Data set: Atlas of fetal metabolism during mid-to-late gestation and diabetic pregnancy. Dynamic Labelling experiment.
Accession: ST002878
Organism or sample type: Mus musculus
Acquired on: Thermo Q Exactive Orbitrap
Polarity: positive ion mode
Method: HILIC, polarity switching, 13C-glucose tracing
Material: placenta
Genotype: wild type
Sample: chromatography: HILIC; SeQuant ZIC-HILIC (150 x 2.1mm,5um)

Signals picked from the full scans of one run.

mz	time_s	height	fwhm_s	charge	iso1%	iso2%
132.1019	1124	3.4e3	195	-	-	-
188.1282	1124	3.2e3	71	-	-	-
102.1281	1124	3.0e3	65	-	-	-
314.1785	1124	2.5e3	44	-	-	-
189.1726	1131	3.5e3	61	-	-	-
172.1693	1131	3.3e3	102	-	-	-
147.0763	1131	2.8e3	30	-	-	-
145.0969	1131	2.7e3	13	-	-	-
173.0167	1131	2.6e3	34	-	-	-
95.0607	1134	7.5e4	30	-	-	-
112.1082	1134	4.4e3	20	-	-	-
73.0654	1134	4.1e3	439	-	-	-
226.1069	1134	3.6e3	172	-	-	-
136.0214	1138	4.8e4	259	-	-	-
117.1024	1138	7.9e3	112	-	-	-
203.0524	1141	5.8e3	369	-	-	-
232.0401	1141	4.3e3	21	-	-	-
317.9333	1141	2.4e3	44	-	-	-
144.9273	1144	6.4e4	91	-	-	-
438.8402	1144	2.2e4	375	-	-	-
232.1649	1144	1.5e4	71	-	-	-
171.1007	1144	3.7e3	82	-	-	-
130.1227	1144	3.1e3	31	-	-	-
482.8462	1148	3.5e3	37	-	-	-
264.1586	1148	3.0e3	31	-	-	-
126.0545	1151	4.1e3	94	-	-	-
206.9429	1151	3.1e3	17	-	-	-
199.0961	1151	3.0e3	31	-	-	-
85.0653	1151	2.8e3	64	-	-	-
143.0701	1155	3.9e3	233	-	-	-
209.0597	1155	2.9e3	47	-	-	-
265.9179	1155	2.9e3	20	-	-	-
108.0446	1155	2.9e3	57	-	-	-
101.0794	1155	2.8e3	24	-	-	-
240.9428	1162	3.5e3	99	-	-	-
191.1638	1162	3.2e3	27	-	-	-
130.9577	1162	2.7e3	30	-	-	-
308.2171	1165	1.8e4	81	-	-	-
439.8398	1165	5.1e3	336	-	-	-
594.8064	1165	3.8e3	257	-	-	-
375.9030	1168	1.2e4	359	-	-	-
297.9251	1168	8.2e3	342	-	-	-
298.9223	1168	6.3e3	352	-	-	-
112.0758	1168	5.9e3	44	-	-	-
332.1612	1168	3.2e3	40	-	-	-
212.1271	1172	5.2e3	177	-	-	-
143.0814	1172	5.1e3	408	-	-	-
200.9383	1172	3.0e3	27	-	-	-
534.8398	1172	2.8e3	20	-	-	-
136.0214	1175	5.0e4	76	-	-	-
259.9640	1175	3.1e3	50	-	-	-
478.8325	1175	3.0e3	33	-	-	-
140.0705	1178	4.8e3	394	-	-	-
200.1280	1178	3.7e3	208	-	-	-
116.1071	1178	3.6e3	246	-	-	-
238.1794	1178	3.4e3	97	-	-	-
165.0545	1178	2.7e3	23	-	-	-
542.8137	1181	5.0e3	312	-	-	-
159.0763	1185	4.0e3	226	-	-	-
206.0667	1185	3.1e3	50	-	-	-
213.0940	1188	2.3e4	60	-	-	-
112.0758	1188	5.9e3	27	-	-	-
352.9368	1188	5.5e3	273	-	-	-
418.8920	1188	4.4e3	328	-	-	-
88.0761	1191	8.7e4	17	-	-	-
353.9333	1191	4.7e3	202	-	-	-
454.8139	1191	4.0e3	162	-	-	-
258.9665	1191	3.2e3	57	-	-	-
101.0712	1191	2.9e3	30	-	-	-
279.1007	1191	2.5e3	37	-	-	-
124.0968	1195	3.8e3	103	-	-	-
376.8369	1195	3.7e3	285	-	-	-
262.1431	1195	3.1e3	33	-	-	-
786.7809	1195	3.1e3	110	-	-	-
124.0506	1195	2.9e3	33	-	-	-
191.1278	1195	2.9e3	30	-	-	-
212.0712	1198	4.3e3	40	-	-	-
102.1280	1198	3.3e3	100	-	-	-
153.0657	1198	3.1e3	40	-	-	-
199.0961	1198	2.9e3	23	-	-	-
212.0810	1201	1.6e4	128	-	-	-
554.8142	1201	1.1e4	222	-	-	-
146.0810	1201	5.1e3	332	-	-	-
569.9553	1201	4.7e3	47	-	-	-
663.9659	1201	4.1e3	111	-	-	-
156.1099	1201	4.0e3	185	-	-	-
132.1018	1201	3.5e3	43	-	-	-
88.0220	1201	3.2e3	40	-	-	-
168.1382	1201	3.1e3	37	-	-	-
137.0709	1201	2.8e3	16	-	-	-
312.8992	1205	8.7e3	401	-	-	-
354.9174	1205	4.6e3	270	-	-	-
89.0714	1205	4.1e3	294	-	-	-
379.8731	1205	3.0e3	70	-	-	-
454.8709	1208	5.2e3	301	-	-	-
79.0241	1208	3.7e3	70	-	-	-
99.0808	1208	3.1e3	100	-	-	-
98.0968	1208	2.9e3	17	-	-	-
774.7755	1212	4.1e3	110	-	-	-
224.1274	1212	3.4e3	103	-	-	-
